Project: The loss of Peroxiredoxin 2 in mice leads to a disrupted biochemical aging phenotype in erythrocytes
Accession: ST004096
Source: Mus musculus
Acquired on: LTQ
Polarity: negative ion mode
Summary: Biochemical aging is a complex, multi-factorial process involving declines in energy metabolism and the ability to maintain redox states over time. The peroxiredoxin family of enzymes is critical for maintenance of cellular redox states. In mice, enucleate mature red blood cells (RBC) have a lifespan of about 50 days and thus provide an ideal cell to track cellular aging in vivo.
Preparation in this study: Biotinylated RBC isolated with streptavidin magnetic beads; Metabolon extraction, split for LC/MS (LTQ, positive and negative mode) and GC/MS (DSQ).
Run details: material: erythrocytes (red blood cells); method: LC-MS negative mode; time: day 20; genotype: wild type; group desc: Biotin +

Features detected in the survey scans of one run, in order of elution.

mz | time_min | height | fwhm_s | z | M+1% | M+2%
513.6 | 4.69 | 2.0e3 | 9 | - | - | -
554.6 | 4.69 | 1.8e3 | 4 | - | - | -
586.2 | 4.69 | 1.8e3 | 5 | - | - | -
374.6 | 4.69 | 1.6e3 | 2 | - | - | -
485.6 | 4.69 | 1.5e3 | 3 | - | - | -
422.7 | 4.69 | 1.4e3 | 6 | - | - | -
546.2 | 4.70 | 3.1e3 | 2 | - | - | -
331.5 | 4.70 | 3.0e3 | 3 | - | - | -
504.4 | 4.70 | 2.6e3 | 3 | - | - | -
593.0 | 4.70 | 2.0e3 | 7 | - | - | -
597.1 | 4.70 | 1.7e3 | 3 | 1 | 43 | -
368.6 | 4.70 | 1.7e3 | 4 | - | - | -
552.3 | 4.70 | 1.5e3 | 2 | - | - | -
401.8 | 4.70 | 1.5e3 | 6 | - | - | -
324.4 | 4.70 | 1.4e3 | 3 | - | - | -
643.1 | 4.70 | 1.4e3 | 3 | - | - | -
238.4 | 4.70 | 1.4e3 | 12 | - | - | -
247.4 | 4.70 | 1.4e3 | 2 | - | - | -
423.2 | 4.70 | 1.3e3 | 2 | - | - | -
345.1 | 4.71 | 2.5e3 | 5 | - | - | -
156.2 | 4.71 | 2.4e3 | 8 | - | - | -
325.4 | 4.71 | 2.0e3 | 4 | - | - | -
564.5 | 4.71 | 1.9e3 | 3 | - | - | -
500.2 | 4.71 | 1.8e3 | 4 | - | - | -
433.1 | 4.71 | 1.7e3 | 4 | - | - | -
417.9 | 4.71 | 3.4e3 | 5 | - | - | -
340.5 | 4.71 | 2.6e3 | 2 | - | - | -
251.9 | 4.71 | 2.2e3 | 7 | - | - | -
478.5 | 4.71 | 1.7e3 | 4 | - | - | -
480.0 | 4.71 | 1.7e3 | 5 | - | - | -
381.5 | 4.71 | 1.7e3 | 5 | - | - | -
392.2 | 4.71 | 1.5e3 | 5 | - | - | -
449.0 | 4.72 | 2.2e3 | 5 | - | - | -
515.3 | 4.72 | 2.1e3 | 2 | - | - | -
427.9 | 4.72 | 1.4e3 | 4 | - | - | -
350.8 | 4.73 | 2.6e3 | 4 | - | - | -
482.6 | 4.73 | 1.9e3 | 3 | - | - | -
468.5 | 4.73 | 1.8e3 | 2 | - | - | -
419.6 | 4.73 | 1.8e3 | 5 | - | - | -
560.4 | 4.73 | 1.6e3 | 5 | - | - | -
435.3 | 4.73 | 1.6e3 | 3 | - | - | -
424.4 | 4.73 | 1.5e3 | 3 | - | - | -
541.6 | 4.73 | 1.4e3 | 10 | - | - | -
532.6 | 4.73 | 1.4e3 | 8 | - | - | -
261.1 | 4.74 | 3.5e3 | 5 | - | - | -
439.8 | 4.74 | 2.5e3 | 8 | - | - | -
750.7 | 4.74 | 1.8e3 | 4 | - | - | -
693.7 | 4.74 | 1.7e3 | 6 | - | - | -
586.5 | 4.74 | 1.7e3 | 9 | - | - | -
387.8 | 4.74 | 1.6e3 | 7 | - | - | -
351.6 | 4.74 | 1.6e3 | 5 | - | - | -
646.6 | 4.74 | 1.5e3 | 4 | 1 | 50 | -
446.4 | 4.74 | 1.5e3 | 5 | - | - | -
458.8 | 4.74 | 1.4e3 | 4 | - | - | -
475.8 | 4.74 | 1.4e3 | 10 | - | - | -
525.9 | 4.74 | 1.4e3 | 4 | - | - | -
639.6 | 4.74 | 1.3e3 | 4 | - | - | -
592.0 | 4.74 | 3.5e3 | 5 | - | - | -
818.0 | 4.74 | 2.5e3 | 2 | - | - | -
371.9 | 4.74 | 2.4e3 | 8 | - | - | -
288.2 | 4.74 | 2.3e3 | 3 | - | - | -
378.7 | 4.74 | 2.1e3 | 12 | - | - | -
490.7 | 4.74 | 2.0e3 | 6 | 1 | 38 | -
386.5 | 4.74 | 1.8e3 | 7 | - | - | -
436.2 | 4.74 | 1.6e3 | 8 | - | - | -
477.6 | 4.74 | 1.6e3 | 10 | - | - | -
362.2 | 4.74 | 1.5e3 | 4 | - | - | -
620.6 | 4.74 | 1.5e3 | 9 | - | - | -
346.0 | 4.74 | 1.4e3 | 3 | - | - | -
610.8 | 4.74 | 1.4e3 | 5 | - | - | -
623.4 | 4.75 | 2.4e3 | 4 | - | - | -
414.9 | 4.75 | 2.3e3 | 5 | - | - | -
518.6 | 4.75 | 2.0e3 | 5 | - | - | -
447.2 | 4.75 | 1.8e3 | 7 | - | - | -
409.8 | 4.75 | 1.6e3 | 3 | - | - | -
394.7 | 4.75 | 1.5e3 | 4 | - | - | -
485.7 | 4.75 | 1.4e3 | 4 | - | - | -
568.4 | 4.75 | 1.3e3 | 2 | - | - | -
493.7 | 4.75 | 1.3e3 | 3 | - | - | -
322.1 | 4.76 | 2.0e3 | 5 | - | - | -
383.5 | 4.76 | 1.6e3 | 4 | - | - | -
450.2 | 4.76 | 1.6e3 | 5 | - | - | -
358.7 | 4.76 | 1.6e3 | 5 | - | - | -
431.1 | 4.77 | 1.8e3 | 6 | - | - | -
433.4 | 4.77 | 1.8e3 | 9 | - | - | -
412.9 | 4.77 | 1.8e3 | 9 | - | - | -
479.1 | 4.77 | 1.7e3 | 5 | - | - | -
520.7 | 4.77 | 1.6e3 | 4 | - | - | -
517.6 | 4.77 | 1.5e3 | 6 | - | - | -
602.4 | 4.77 | 1.4e3 | 3 | - | - | -
473.6 | 4.77 | 1.4e3 | 9 | - | - | -
272.5 | 4.77 | 2.6e3 | 3 | - | - | -
348.7 | 4.77 | 2.5e3 | 5 | - | - | -
367.2 | 4.77 | 2.2e3 | 9 | - | - | -
354.6 | 4.77 | 1.6e3 | 5 | - | - | -
544.6 | 4.77 | 1.5e3 | 5 | - | - | -
659.3 | 4.77 | 1.5e3 | 6 | - | - | -
454.1 | 4.77 | 1.4e3 | 5 | - | - | -
665.5 | 4.77 | 1.3e3 | 3 | - | - | -
254.5 | 4.78 | 1.2e4 | 43 | - | - | -
439.0 | 4.78 | 1.8e3 | 6 | - | - | -
412.3 | 4.78 | 1.7e3 | 10 | - | - | -
584.4 | 4.78 | 1.7e3 | 2 | - | - | -
474.9 | 4.78 | 1.6e3 | 5 | - | - | -
428.3 | 4.78 | 1.6e3 | 6 | - | - | -
470.6 | 4.78 | 1.6e3 | 5 | - | - | -
397.4 | 4.78 | 1.5e3 | 12 | - | - | -
548.5 | 4.78 | 1.5e3 | 3 | - | - | -
492.5 | 4.78 | 1.4e3 | 4 | - | - | -
252.2 | 4.79 | 4.5e3 | 5 | - | - | -
524.2 | 4.79 | 3.9e3 | 3 | 1 | 52 | -
345.4 | 4.79 | 2.3e3 | 4 | - | - | -
450.8 | 4.79 | 2.2e3 | 3 | - | - | -
542.4 | 4.79 | 2.0e3 | 8 | - | - | -
487.2 | 4.79 | 2.0e3 | 5 | - | - | -
628.7 | 4.79 | 1.8e3 | 4 | - | - | -
533.9 | 4.79 | 1.6e3 | 1 | - | - | -
649.5 | 4.79 | 1.5e3 | 4 | - | - | -
423.1 | 4.79 | 1.4e3 | 3 | - | - | -
624.3 | 4.79 | 1.4e3 | 8 | - | - | -
514.7 | 4.79 | 1.3e3 | 4 | - | - | -
456.7 | 4.80 | 3.1e3 | 5 | 1 | 42 | -
310.5 | 4.80 | 2.9e3 | 6 | - | - | -
289.0 | 4.80 | 2.4e3 | 4 | - | - | -
324.9 | 4.80 | 2.4e3 | 5 | - | - | -
508.0 | 4.80 | 2.1e3 | 3 | - | - | -
460.9 | 4.80 | 2.0e3 | 7 | - | - | -
429.2 | 4.80 | 1.9e3 | 2 | - | - | -
575.9 | 4.80 | 1.9e3 | 3 | - | - | -
388.7 | 4.80 | 1.8e3 | 9 | - | - | -
385.4 | 4.80 | 1.6e3 | 4 | - | - | -
376.4 | 4.80 | 1.6e3 | 3 | - | - | -
522.6 | 4.80 | 1.5e3 | 3 | - | - | -
543.4 | 4.80 | 1.4e3 | 10 | - | - | -
287.7 | 4.80 | 1.4e3 | 2 | - | - | -
228.3 | 4.80 | 6.4e3 | 9 | - | - | -
398.9 | 4.80 | 2.8e3 | 10 | - | - | -
416.5 | 4.80 | 2.4e3 | 5 | - | - | -
357.8 | 4.80 | 2.1e3 | 11 | - | - | -
406.0 | 4.80 | 1.7e3 | 3 | - | - | -
455.0 | 4.80 | 1.7e3 | 5 | - | - | -
462.1 | 4.80 | 1.6e3 | 5 | - | - | -
552.4 | 4.80 | 1.5e3 | 5 | - | - | -
533.3 | 4.80 | 1.3e3 | 5 | - | - | -
382.0 | 4.81 | 4.1e3 | 2 | - | - | -
264.4 | 4.81 | 3.3e3 | 10 | - | - | -
441.6 | 4.81 | 2.7e3 | 2 | - | - | -
455.9 | 4.81 | 2.3e3 | 8 | - | - | -
363.7 | 4.81 | 2.1e3 | 3 | - | - | -
399.9 | 4.81 | 2.1e3 | 8 | - | - | -
274.6 | 4.81 | 2.0e3 | 4 | - | - | -
446.0 | 4.81 | 1.6e3 | 4 | - | - | -
448.2 | 4.81 | 1.4e3 | 5 | - | - | -
404.1 | 4.81 | 1.4e3 | 4 | - | - | -
667.8 | 4.81 | 1.3e3 | 7 | - | - | -
379.9 | 4.82 | 5.0e3 | 4 | 1 | 31 | -
443.6 | 4.82 | 3.4e3 | 2 | - | - | -
140.2 | 4.82 | 2.5e3 | 6 | - | - | -
612.8 | 4.82 | 1.6e3 | 5 | - | - | -
716.8 | 4.82 | 1.4e3 | 2 | - | - | -
703.3 | 4.82 | 1.4e3 | 4 | - | - | -
480.1 | 4.82 | 1.3e3 | 3 | - | - | -
677.4 | 4.82 | 1.3e3 | 5 | - | - | -
268.4 | 4.83 | 3.8e3 | 8 | - | - | -
387.2 | 4.83 | 2.3e3 | 9 | - | - | -
442.6 | 4.83 | 2.3e3 | 10 | - | - | -
308.8 | 4.83 | 1.9e3 | 2 | - | - | -
437.9 | 4.83 | 1.7e3 | 2 | - | - | -
464.5 | 4.83 | 1.7e3 | 3 | - | - | -
366.4 | 4.83 | 1.6e3 | 5 | - | - | -
481.2 | 4.83 | 1.5e3 | 4 | - | - | -
518.2 | 4.83 | 1.5e3 | 3 | - | - | -
361.2 | 4.83 | 1.3e3 | 8 | - | - | -
417.9 | 4.83 | 3.6e3 | 4 | - | - | -
298.4 | 4.83 | 3.3e3 | 5 | - | - | -
408.6 | 4.83 | 2.7e3 | 2 | - | - | -
407.6 | 4.83 | 2.3e3 | 3 | - | - | -
327.1 | 4.83 | 2.3e3 | 4 | - | - | -
599.0 | 4.83 | 1.8e3 | 5 | 1 | 57 | -
694.2 | 4.83 | 1.3e3 | 4 | - | - | -
266.4 | 4.84 | 7.8e3 | 2 | - | - | -
536.4 | 4.84 | 1.8e3 | 12 | - | - | -
467.3 | 4.84 | 1.5e3 | 3 | - | - | -
589.8 | 4.84 | 1.4e3 | 3 | - | - | -
402.1 | 4.84 | 1.4e3 | 4 | - | - | -
681.1 | 4.84 | 1.4e3 | 7 | - | - | -
367.6 | 4.85 | 2.3e3 | 6 | - | - | -
476.6 | 4.85 | 1.9e3 | 14 | - | - | -
702.2 | 4.85 | 1.5e3 | 4 | - | - | -
386.6 | 4.85 | 1.5e3 | 2 | - | - | -
574.6 | 4.85 | 1.5e3 | 4 | - | - | -
587.4 | 4.85 | 1.4e3 | 3 | - | - | -
288.4 | 4.85 | 1.4e3 | 4 | - | - | -
345.5 | 4.86 | 1.1e4 | 2 | 1 | 16 | -
238.2 | 4.86 | 1.1e4 | 2 | - | - | -
344.5 | 4.86 | 8.6e3 | 1 | - | - | -
343.5 | 4.86 | 5.8e3 | 2 | - | - | -
342.6 | 4.86 | 4.9e3 | 5 | - | - | -
341.3 | 4.86 | 3.6e3 | 2 | - | - | -
484.3 | 4.86 | 3.5e3 | 3 | - | - | -
